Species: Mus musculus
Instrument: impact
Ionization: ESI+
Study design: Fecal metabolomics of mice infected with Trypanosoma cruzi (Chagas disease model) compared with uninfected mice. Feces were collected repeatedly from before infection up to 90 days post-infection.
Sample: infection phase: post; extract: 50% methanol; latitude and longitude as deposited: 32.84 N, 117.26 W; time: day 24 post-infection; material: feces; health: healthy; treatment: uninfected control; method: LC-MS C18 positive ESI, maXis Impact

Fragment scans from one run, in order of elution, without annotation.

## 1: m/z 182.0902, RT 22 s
**less abundant (5 to 20%)** 92.063, 105.050, 107.053, 118.069, 147.048
**abundant (over 20%)** 91.059, 95.054, 119.053, 123.048, 136.080

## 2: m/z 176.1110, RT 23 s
**low abundance (up to 5%)** 86.998
**less abundant (5 to 20%)** 98.066, 114.059, 116.074, 159.079
**abundant (over 20%)** 70.071, 113.075

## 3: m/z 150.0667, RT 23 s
**abundant (over 20%)** 61.017, 74.029, 84.050, 86.998, 87.031, 105.008, 110.039, 128.024, 133.036, 135.034

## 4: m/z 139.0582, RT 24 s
**low abundance (up to 5%)** 97.043, 120.040
**less abundant (5 to 20%)** 94.050, 95.065, 110.040, 119.040, 139.055
**abundant (over 20%)** 93.050, 121.044, 137.050

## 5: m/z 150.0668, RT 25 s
**less abundant (5 to 20%)** 74.029, 86.998, 87.031, 102.059, 105.008
**abundant (over 20%)** 61.017, 84.050, 110.039, 133.036, 135.034

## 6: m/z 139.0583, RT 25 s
**less abundant (5 to 20%)** 66.040, 94.051, 95.065, 97.043, 110.039, 119.039, 122.046
**abundant (over 20%)** 93.049, 121.044, 137.050

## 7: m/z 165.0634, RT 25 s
**less abundant (5 to 20%)** 77.044, 84.965, 103.056, 124.056, 149.049
**abundant (over 20%)** 91.058, 95.054, 105.049, 119.053, 123.048

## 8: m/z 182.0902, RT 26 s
**less abundant (5 to 20%)** 105.049, 107.054, 118.070, 120.058, 147.047
**abundant (over 20%)** 91.059, 95.054, 119.053, 123.048, 136.080

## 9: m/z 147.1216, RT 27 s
**less abundant (5 to 20%)** 61.017, 70.071, 91.060, 101.122, 102.060, 133.037
**abundant (over 20%)** 84.049, 84.086, 85.093, 100.117

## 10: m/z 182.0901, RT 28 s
**less abundant (5 to 20%)** 92.063, 105.049, 107.053, 118.069, 147.048
**abundant (over 20%)** 91.059, 95.054, 119.054, 123.048, 136.080

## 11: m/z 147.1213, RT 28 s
**less abundant (5 to 20%)** 72.087, 85.047, 91.060, 102.059, 128.053, 129.050
**abundant (over 20%)** 84.049, 84.086, 85.092, 100.116

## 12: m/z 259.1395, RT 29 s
**less abundant (5 to 20%)** 130.053, 142.054, 168.104, 229.046
**abundant (over 20%)** 84.086, 86.102, 114.060, 132.106, 195.116, 213.128

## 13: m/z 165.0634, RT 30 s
**less abundant (5 to 20%)** 84.965, 96.057, 124.053, 149.050
**abundant (over 20%)** 77.044, 91.060, 95.054, 105.049, 119.054, 123.048

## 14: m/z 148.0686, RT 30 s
**low abundance (up to 5%)** 85.032
**less abundant (5 to 20%)** 86.999, 96.994, 100.116, 105.007, 119.054, 123.020
**abundant (over 20%)** 84.049, 84.086, 91.060

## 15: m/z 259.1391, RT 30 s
**less abundant (5 to 20%)** 112.055, 142.053, 168.105
**abundant (over 20%)** 84.086, 86.101, 132.106, 170.087, 195.116, 213.126, 229.045

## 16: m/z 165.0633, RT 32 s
**less abundant (5 to 20%)** 77.044, 84.965, 135.033, 149.050, 159.037
**abundant (over 20%)** 91.060, 95.054, 105.050, 119.054, 123.048

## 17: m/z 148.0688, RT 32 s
**less abundant (5 to 20%)** 67.060, 86.999, 91.060, 100.115, 105.008, 107.055, 119.056
**abundant (over 20%)** 84.049, 84.086

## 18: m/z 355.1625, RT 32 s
**less abundant (5 to 20%)** 126.059, 136.081, 144.070, 168.069, 186.080, 204.090
**abundant (over 20%)** 86.101, 132.106, 138.059, 162.059

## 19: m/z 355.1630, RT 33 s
**less abundant (5 to 20%)** 87.104, 126.059, 144.069, 168.070, 186.079
**abundant (over 20%)** 86.101, 132.106, 138.059, 162.059, 204.089

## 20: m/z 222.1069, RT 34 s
**less abundant (5 to 20%)** 106.069, 107.054, 116.053, 130.069, 138.058, 144.049, 144.069, 164.037
**abundant (over 20%)** 134.065, 162.059

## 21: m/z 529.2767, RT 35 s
**less abundant (5 to 20%)** 168.070, 187.081, 205.095, 237.119
**abundant (over 20%)** 126.059, 138.060, 144.069, 186.080, 204.091, 236.117

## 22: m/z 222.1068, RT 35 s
**less abundant (5 to 20%)** 84.049, 116.054, 130.069, 138.058, 163.062, 164.038, 189.039
**abundant (over 20%)** 134.064, 144.050, 162.059

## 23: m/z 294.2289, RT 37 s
**less abundant (5 to 20%)** 138.059, 194.034, 196.050, 207.125, 222.027, 238.057, 250.025, 264.039
**abundant (over 20%)** 107.054, 206.121

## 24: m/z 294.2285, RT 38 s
**less abundant (5 to 20%)** 138.058, 149.063, 196.049, 207.127, 222.027, 250.024, 264.035, 277.194
**abundant (over 20%)** 107.054, 206.121

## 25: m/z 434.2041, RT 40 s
**abundant (over 20%)** 127.091, 129.141, 137.050, 169.100, 201.072, 289.170, 306.135, 323.160, 374.169, 392.180

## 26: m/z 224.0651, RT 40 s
**low abundance (up to 5%)** 106.070, 107.053, 178.077
**less abundant (5 to 20%)** 116.055, 138.059, 144.049, 163.062, 164.039
**abundant (over 20%)** 134.065, 162.059

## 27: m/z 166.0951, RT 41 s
**low abundance (up to 5%)** 77.044, 79.059
**less abundant (5 to 20%)** 91.059, 93.074, 95.054, 104.062, 105.049, 121.088
**abundant (over 20%)** 103.059, 120.085

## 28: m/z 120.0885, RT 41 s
**less abundant (5 to 20%)** 102.050, 104.062, 106.053, 118.071, 120.085
**abundant (over 20%)** 77.044, 91.060, 95.054, 103.059, 105.049

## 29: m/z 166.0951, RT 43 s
**low abundance (up to 5%)** 77.044, 79.059, 95.054
**less abundant (5 to 20%)** 91.059, 93.075, 104.062, 105.049, 121.088
**abundant (over 20%)** 103.059, 120.085

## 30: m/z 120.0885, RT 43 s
**less abundant (5 to 20%)** 78.049, 102.051, 104.062, 118.069, 120.085
**abundant (over 20%)** 77.044, 91.060, 95.053, 103.059, 105.049

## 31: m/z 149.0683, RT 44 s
**less abundant (5 to 20%)** 79.060, 108.057, 135.034
**abundant (over 20%)** 77.044, 84.049, 84.086, 95.053, 103.058, 105.049, 107.053

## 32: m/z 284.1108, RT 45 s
**low abundance (up to 5%)** 116.075, 162.057, 166.089, 188.074
**less abundant (5 to 20%)** 120.085, 135.034, 136.079, 146.063, 153.045
**abundant (over 20%)** 152.061

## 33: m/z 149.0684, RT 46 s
**less abundant (5 to 20%)** 77.043, 86.997, 91.059, 95.053, 135.033
**abundant (over 20%)** 84.050, 84.086, 103.059, 105.049, 107.053

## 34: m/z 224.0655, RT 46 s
**low abundance (up to 5%)** 106.070, 107.054, 178.076
**less abundant (5 to 20%)** 116.054, 144.049, 163.063, 164.039
**abundant (over 20%)** 134.064, 162.059

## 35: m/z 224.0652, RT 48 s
**low abundance (up to 5%)** 106.068, 107.054, 120.085, 178.077
**less abundant (5 to 20%)** 116.053, 134.064, 144.048, 163.062, 164.038
**abundant (over 20%)** 162.059

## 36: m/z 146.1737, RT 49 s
**low abundance (up to 5%)** 79.059, 120.085
**less abundant (5 to 20%)** 72.087, 77.044, 84.085, 95.054, 103.058, 105.050
**abundant (over 20%)** 84.049, 107.054

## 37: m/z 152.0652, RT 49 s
**low abundance (up to 5%)** 82.045
**less abundant (5 to 20%)** 80.030, 86.998, 104.056, 107.040, 128.049, 133.058, 136.038
**abundant (over 20%)** 110.039, 135.034

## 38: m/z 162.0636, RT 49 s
**abundant (over 20%)** 89.043, 103.059, 105.049, 106.069, 107.054, 116.054, 120.085, 133.057, 134.065, 144.050

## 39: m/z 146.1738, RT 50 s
**low abundance (up to 5%)** 77.044, 108.058
**less abundant (5 to 20%)** 72.085, 84.050, 84.086, 95.054, 103.055, 105.049, 112.117
**abundant (over 20%)** 107.054

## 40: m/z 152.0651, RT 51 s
**low abundance (up to 5%)** 81.014, 107.041, 123.019
**less abundant (5 to 20%)** 80.031, 128.051, 134.049, 136.021, 136.036
**abundant (over 20%)** 110.040, 135.034

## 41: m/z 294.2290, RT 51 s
**low abundance (up to 5%)** 196.049, 222.029, 250.026
**less abundant (5 to 20%)** 72.087, 120.085, 149.063, 207.124, 277.194
**abundant (over 20%)** 107.054, 206.121

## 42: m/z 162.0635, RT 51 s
**less abundant (5 to 20%)** 79.060
**abundant (over 20%)** 89.043, 103.058, 105.051, 106.069, 107.053, 116.053, 120.085, 134.064, 144.050

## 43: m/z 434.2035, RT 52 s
**abundant (over 20%)** 120.085, 127.091, 152.061, 153.045, 166.090, 169.101, 201.073, 257.200, 323.158, 392.180

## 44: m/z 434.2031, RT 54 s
**abundant (over 20%)** 120.084, 127.091, 153.045, 166.090, 169.101, 201.073, 272.146, 323.159, 392.181, 416.180

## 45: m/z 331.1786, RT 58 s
**less abundant (5 to 20%)** 70.071, 86.103, 111.048, 116.076, 121.089, 131.053, 156.080, 187.146
**abundant (over 20%)** 120.084, 166.090

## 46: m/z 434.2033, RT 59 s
**less abundant (5 to 20%)** 159.063, 257.201, 306.133
**abundant (over 20%)** 127.091, 169.101, 201.073, 272.144, 323.158, 392.182, 416.180

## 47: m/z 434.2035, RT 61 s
**less abundant (5 to 20%)** 257.201, 272.146, 306.134, 374.171, 416.179
**abundant (over 20%)** 127.091, 169.101, 201.073, 323.159, 392.181

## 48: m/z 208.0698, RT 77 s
**low abundance (up to 5%)** 107.056, 147.069
**less abundant (5 to 20%)** 91.059, 118.070, 129.056, 144.047, 148.043
**abundant (over 20%)** 128.054, 146.064, 162.059

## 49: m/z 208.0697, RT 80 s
**low abundance (up to 5%)** 91.059, 117.061, 129.056
**less abundant (5 to 20%)** 118.069, 144.049, 147.066, 148.044
**abundant (over 20%)** 128.054, 146.064, 162.060

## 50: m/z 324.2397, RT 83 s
**less abundant (5 to 20%)** 72.086, 84.086, 112.117, 130.092, 179.074, 237.134, 253.159, 307.205
**abundant (over 20%)** 137.064, 236.132

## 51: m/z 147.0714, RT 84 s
**less abundant (5 to 20%)** 77.046, 92.063, 103.057, 105.050, 118.069, 130.049
**abundant (over 20%)** 91.059, 117.062, 128.054, 129.050

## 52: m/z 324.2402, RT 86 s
**low abundance (up to 5%)** 100.080, 175.122
**less abundant (5 to 20%)** 72.083, 110.076, 162.059, 179.074, 237.134, 307.203
**abundant (over 20%)** 137.064, 236.132

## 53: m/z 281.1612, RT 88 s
**less abundant (5 to 20%)** 119.054, 123.048, 137.083, 147.046, 165.058, 182.085
**abundant (over 20%)** 72.086, 91.059, 116.074, 136.079

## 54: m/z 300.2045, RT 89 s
**less abundant (5 to 20%)** 107.067, 108.072, 152.063, 187.095, 204.035, 222.065, 223.058
**abundant (over 20%)** 185.087, 186.094, 221.063

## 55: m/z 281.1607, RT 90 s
**less abundant (5 to 20%)** 91.059, 116.076, 119.054, 123.048, 123.081, 137.081, 165.058, 182.086
**abundant (over 20%)** 72.086, 136.080

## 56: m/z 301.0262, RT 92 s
**less abundant (5 to 20%)** 84.086, 86.100, 107.065, 187.093, 204.036, 223.059
**abundant (over 20%)** 108.072, 185.086, 186.094, 221.062

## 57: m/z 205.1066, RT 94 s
**less abundant (5 to 20%)** 115.059, 117.063, 130.068, 188.075
**abundant (over 20%)** 118.070, 132.086, 142.070, 143.077, 144.084, 146.064

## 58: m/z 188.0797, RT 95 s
**less abundant (5 to 20%)** 91.059, 117.062, 119.074, 170.063
**abundant (over 20%)** 115.059, 118.069, 142.069, 143.077, 144.083, 146.064

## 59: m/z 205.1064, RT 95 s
**less abundant (5 to 20%)** 115.059, 130.070, 159.096
**abundant (over 20%)** 118.069, 132.085, 142.069, 143.076, 144.084, 146.064, 170.064

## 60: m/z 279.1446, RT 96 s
**less abundant (5 to 20%)** 84.086, 91.059, 100.079, 118.090, 119.053, 123.080, 130.089, 137.082
**abundant (over 20%)** 116.075, 136.080

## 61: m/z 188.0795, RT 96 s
**less abundant (5 to 20%)** 91.059, 155.064, 170.064
**abundant (over 20%)** 115.058, 117.062, 118.069, 142.069, 143.077, 144.084, 146.064

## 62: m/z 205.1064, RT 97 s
**less abundant (5 to 20%)** 115.059, 130.069, 142.069, 159.096, 170.064
**abundant (over 20%)** 118.069, 132.085, 143.077, 144.085, 146.064

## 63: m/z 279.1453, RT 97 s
**low abundance (up to 5%)** 149.024
**less abundant (5 to 20%)** 91.058, 100.078, 116.075, 118.091, 119.053, 120.083, 123.080, 137.085
**abundant (over 20%)** 136.079

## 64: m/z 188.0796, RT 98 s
**less abundant (5 to 20%)** 91.059, 116.063, 117.063, 155.064
**abundant (over 20%)** 115.058, 118.069, 142.069, 143.077, 144.084, 146.064

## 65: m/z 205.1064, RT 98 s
**less abundant (5 to 20%)** 115.058, 130.069, 159.096, 170.064
**abundant (over 20%)** 118.069, 132.085, 142.069, 143.077, 144.085, 146.064

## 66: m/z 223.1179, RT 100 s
**less abundant (5 to 20%)** 103.060, 107.062, 108.072, 166.093, 179.003, 185.084, 186.093
**abundant (over 20%)** 120.085

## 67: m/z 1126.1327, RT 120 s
**low abundance (up to 5%)** 159.097
**less abundant (5 to 20%)** 146.063, 189.077, 206.104, 923.014
**abundant (over 20%)** 188.074, 205.101, 922.012

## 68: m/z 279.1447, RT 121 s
**less abundant (5 to 20%)** 70.071, 91.059, 100.081, 118.089, 119.053, 120.085, 123.083, 137.082
**abundant (over 20%)** 116.075, 136.080

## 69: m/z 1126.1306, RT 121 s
**less abundant (5 to 20%)** 146.063, 189.077, 206.104, 923.010
**abundant (over 20%)** 188.074, 205.101, 922.010

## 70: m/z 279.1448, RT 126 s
**low abundance (up to 5%)** 118.090, 231.022
**less abundant (5 to 20%)** 70.071, 84.085, 91.059, 120.085, 137.083
**abundant (over 20%)** 116.075, 119.054, 136.080

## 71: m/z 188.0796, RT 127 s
**less abundant (5 to 20%)** 91.059, 117.065, 155.064, 170.063
**abundant (over 20%)** 115.058, 118.070, 142.069, 143.077, 144.084, 146.064

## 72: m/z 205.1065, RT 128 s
**less abundant (5 to 20%)** 115.059, 117.063, 130.069, 170.063
**abundant (over 20%)** 118.070, 132.085, 142.069, 143.077, 144.085, 146.065

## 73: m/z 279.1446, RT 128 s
**low abundance (up to 5%)** 118.069, 120.085, 147.051, 166.091
**less abundant (5 to 20%)** 70.071, 91.058, 137.083
**abundant (over 20%)** 116.074, 119.054, 136.080

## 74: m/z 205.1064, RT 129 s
**less abundant (5 to 20%)** 115.059, 130.068, 159.097, 188.073
**abundant (over 20%)** 118.069, 132.084, 142.070, 143.078, 144.084, 146.064

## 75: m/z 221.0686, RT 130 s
**less abundant (5 to 20%)** 81.062, 109.075, 159.085, 168.062, 169.067, 170.067
**abundant (over 20%)** 107.065, 108.072, 185.085, 186.094

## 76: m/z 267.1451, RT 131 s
**less abundant (5 to 20%)** 74.067, 84.086, 86.102, 103.059, 121.088, 166.090, 179.069, 250.147
**abundant (over 20%)** 120.085, 137.063

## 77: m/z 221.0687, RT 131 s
**less abundant (5 to 20%)** 80.053, 81.064, 159.081, 169.067, 170.076, 187.095
**abundant (over 20%)** 107.065, 108.073, 185.086, 186.094

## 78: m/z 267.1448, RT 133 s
**low abundance (up to 5%)** 74.067, 167.092, 176.112
**less abundant (5 to 20%)** 72.087, 138.068, 166.090, 179.075, 250.147
**abundant (over 20%)** 120.086, 137.065

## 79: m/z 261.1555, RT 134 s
**less abundant (5 to 20%)** 159.095, 170.122, 231.025, 244.122
**abundant (over 20%)** 84.049, 86.101, 130.055, 132.106, 142.054, 198.116

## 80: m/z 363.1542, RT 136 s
**low abundance (up to 5%)** 156.083, 346.126
**less abundant (5 to 20%)** 86.040, 113.075, 279.121, 285.101, 305.101
**abundant (over 20%)** 260.104, 278.115, 304.097

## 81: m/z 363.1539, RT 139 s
**low abundance (up to 5%)** 110.076, 111.058, 261.105, 279.120
**less abundant (5 to 20%)** 86.039, 276.102, 305.098
**abundant (over 20%)** 260.107, 278.117, 304.095

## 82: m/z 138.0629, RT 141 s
**low abundance (up to 5%)** 106.031, 111.035
**less abundant (5 to 20%)** 80.053, 96.050, 108.047, 109.055, 124.048
**abundant (over 20%)** 78.039, 79.047, 138.059

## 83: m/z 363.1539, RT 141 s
**less abundant (5 to 20%)** 86.040, 110.076, 136.081, 150.061, 205.098, 285.097, 305.099
**abundant (over 20%)** 260.107, 278.117, 304.095

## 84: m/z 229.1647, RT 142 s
**low abundance (up to 5%)** 69.076, 84.048, 117.077, 149.065, 175.123
**less abundant (5 to 20%)** 72.086, 84.086
**abundant (over 20%)** 70.071, 86.101, 116.075

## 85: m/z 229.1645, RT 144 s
**low abundance (up to 5%)** 69.074, 87.105, 91.059, 110.077, 132.105
**less abundant (5 to 20%)** 149.063
**abundant (over 20%)** 70.070, 72.086, 86.101, 116.075

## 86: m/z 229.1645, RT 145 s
**low abundance (up to 5%)** 69.076, 84.085, 117.076, 132.108, 173.131
**less abundant (5 to 20%)** 149.063
**abundant (over 20%)** 70.071, 72.086, 86.101, 116.075

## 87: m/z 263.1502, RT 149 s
**less abundant (5 to 20%)** 70.071, 72.087, 86.102, 132.085, 142.070, 144.086, 170.064, 188.074
**abundant (over 20%)** 137.064, 159.096

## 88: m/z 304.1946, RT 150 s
**less abundant (5 to 20%)** 86.102, 110.076, 137.111, 143.074
**abundant (over 20%)** 85.033, 100.081, 125.064, 132.105, 145.101, 146.085

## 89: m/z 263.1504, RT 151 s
**less abundant (5 to 20%)** 70.070, 86.102, 120.086, 132.085, 142.068, 144.085, 159.094, 250.146
**abundant (over 20%)** 137.064, 170.063

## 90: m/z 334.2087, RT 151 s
**less abundant (5 to 20%)** 84.049, 155.085, 162.060
**abundant (over 20%)** 86.101, 102.060, 130.090, 132.105, 173.094, 175.111, 232.111

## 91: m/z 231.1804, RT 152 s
**low abundance (up to 5%)** 117.079, 130.091
**less abundant (5 to 20%)** 73.091, 84.087, 120.085, 132.107
**abundant (over 20%)** 70.070, 72.086, 86.101, 116.075

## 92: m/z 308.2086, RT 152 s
**less abundant (5 to 20%)** 86.102, 110.076, 138.115, 220.186, 262.194, 265.213
**abundant (over 20%)** 137.112, 221.168, 264.210, 266.190

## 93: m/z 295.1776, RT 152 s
**less abundant (5 to 20%)** 107.054, 123.048
**abundant (over 20%)** 84.086, 86.101, 120.084, 130.091, 136.080, 147.117, 165.059, 206.120

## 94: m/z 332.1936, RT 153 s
**less abundant (5 to 20%)** 155.085, 233.152
**abundant (over 20%)** 86.101, 102.060, 130.090, 132.106, 136.079, 157.101, 173.097, 175.111

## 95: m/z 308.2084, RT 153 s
**less abundant (5 to 20%)** 86.101, 138.114, 220.185, 262.195, 265.213, 267.193
**abundant (over 20%)** 137.111, 221.168, 264.210, 266.190

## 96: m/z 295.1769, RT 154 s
**less abundant (5 to 20%)** 123.048, 130.090
**abundant (over 20%)** 84.086, 86.102, 107.054, 120.084, 136.079, 164.096, 165.059, 206.120

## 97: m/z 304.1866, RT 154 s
**less abundant (5 to 20%)** 97.070
**abundant (over 20%)** 85.034, 115.080, 125.064, 137.112, 143.075, 144.107, 221.169, 227.096, 264.210

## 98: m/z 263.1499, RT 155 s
**less abundant (5 to 20%)** 84.085, 86.102, 110.076, 137.065, 171.067
**abundant (over 20%)** 70.071, 120.085, 142.070, 170.063, 188.075

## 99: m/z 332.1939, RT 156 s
**abundant (over 20%)** 70.071, 86.102, 130.091, 131.086, 134.064, 136.081, 162.059, 180.072, 217.120, 221.095

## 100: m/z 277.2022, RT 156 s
**less abundant (5 to 20%)** 84.086, 86.101, 110.075, 129.106, 136.080, 149.065, 175.121, 207.125
**abundant (over 20%)** 107.054, 206.121

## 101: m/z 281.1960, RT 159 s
**less abundant (5 to 20%)** 72.086, 84.086, 110.075, 120.087, 138.068, 147.117
**abundant (over 20%)** 86.102, 136.081, 137.064, 164.096

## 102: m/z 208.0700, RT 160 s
**less abundant (5 to 20%)** 116.054, 134.064, 148.043, 163.062
**abundant (over 20%)** 144.049, 162.059

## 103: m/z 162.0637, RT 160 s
**less abundant (5 to 20%)** 105.050, 106.069, 107.053, 117.058, 133.055, 145.052
**abundant (over 20%)** 89.044, 116.053, 134.064, 144.049

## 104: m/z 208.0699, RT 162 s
**low abundance (up to 5%)** 92.054
**less abundant (5 to 20%)** 116.054, 134.064, 148.043, 163.062
**abundant (over 20%)** 144.049, 162.059

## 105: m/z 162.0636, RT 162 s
**less abundant (5 to 20%)** 105.049, 106.069, 107.054, 117.059, 133.057, 145.053
**abundant (over 20%)** 89.043, 116.054, 134.064, 144.049

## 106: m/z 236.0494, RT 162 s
**less abundant (5 to 20%)** 116.053, 133.055, 134.065, 163.062, 178.053, 210.047, 220.031
**abundant (over 20%)** 144.048, 161.050, 162.059

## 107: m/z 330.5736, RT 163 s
**less abundant (5 to 20%)** 163.062, 202.022, 210.047, 220.032, 238.043, 246.011, 256.052, 264.021
**abundant (over 20%)** 162.059, 282.031

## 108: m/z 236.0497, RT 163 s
**less abundant (5 to 20%)** 116.054, 133.056, 146.065, 163.061, 178.053, 208.012
**abundant (over 20%)** 134.064, 144.049, 161.052, 162.059

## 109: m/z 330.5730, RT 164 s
**less abundant (5 to 20%)** 163.062, 220.032, 228.058, 238.042, 254.036, 256.053, 264.022, 300.042
**abundant (over 20%)** 162.059, 282.032

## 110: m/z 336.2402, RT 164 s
**low abundance (up to 5%)** 86.101, 100.080, 114.096, 132.105, 171.152
**less abundant (5 to 20%)** 149.064, 162.059, 207.125
**abundant (over 20%)** 107.053, 206.121

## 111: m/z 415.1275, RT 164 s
**low abundance (up to 5%)** 191.057, 209.067
**less abundant (5 to 20%)** 163.062
**abundant (over 20%)** 162.059, 190.054, 208.064

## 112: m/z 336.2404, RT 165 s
**low abundance (up to 5%)** 86.102, 100.080, 114.096, 132.106, 171.153
**less abundant (5 to 20%)** 149.063, 162.059, 207.125
**abundant (over 20%)** 107.053, 206.121

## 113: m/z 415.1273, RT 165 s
**low abundance (up to 5%)** 191.057, 209.067
**less abundant (5 to 20%)** 163.062
**abundant (over 20%)** 162.059, 190.053, 208.064

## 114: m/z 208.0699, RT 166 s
**low abundance (up to 5%)** 92.054
**less abundant (5 to 20%)** 116.054, 134.064, 148.043, 163.062
**abundant (over 20%)** 144.049, 162.059

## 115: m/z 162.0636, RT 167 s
**low abundance (up to 5%)** 105.049
**less abundant (5 to 20%)** 106.069, 107.054, 117.058, 133.056, 145.052
**abundant (over 20%)** 89.043, 116.054, 134.064, 144.049

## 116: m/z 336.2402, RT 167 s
**low abundance (up to 5%)** 114.095, 162.059, 171.153, 188.179, 319.204
**less abundant (5 to 20%)** 100.080, 149.064, 207.125
**abundant (over 20%)** 107.054, 206.121

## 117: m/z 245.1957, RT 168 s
**less abundant (5 to 20%)** 84.085, 144.048, 192.039, 210.048, 220.034, 228.058
**abundant (over 20%)** 86.101, 120.086, 162.059, 238.041

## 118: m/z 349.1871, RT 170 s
**less abundant (5 to 20%)** 86.102, 110.074, 130.092, 131.086, 162.058, 216.092, 221.096
**abundant (over 20%)** 120.085, 136.079, 166.090
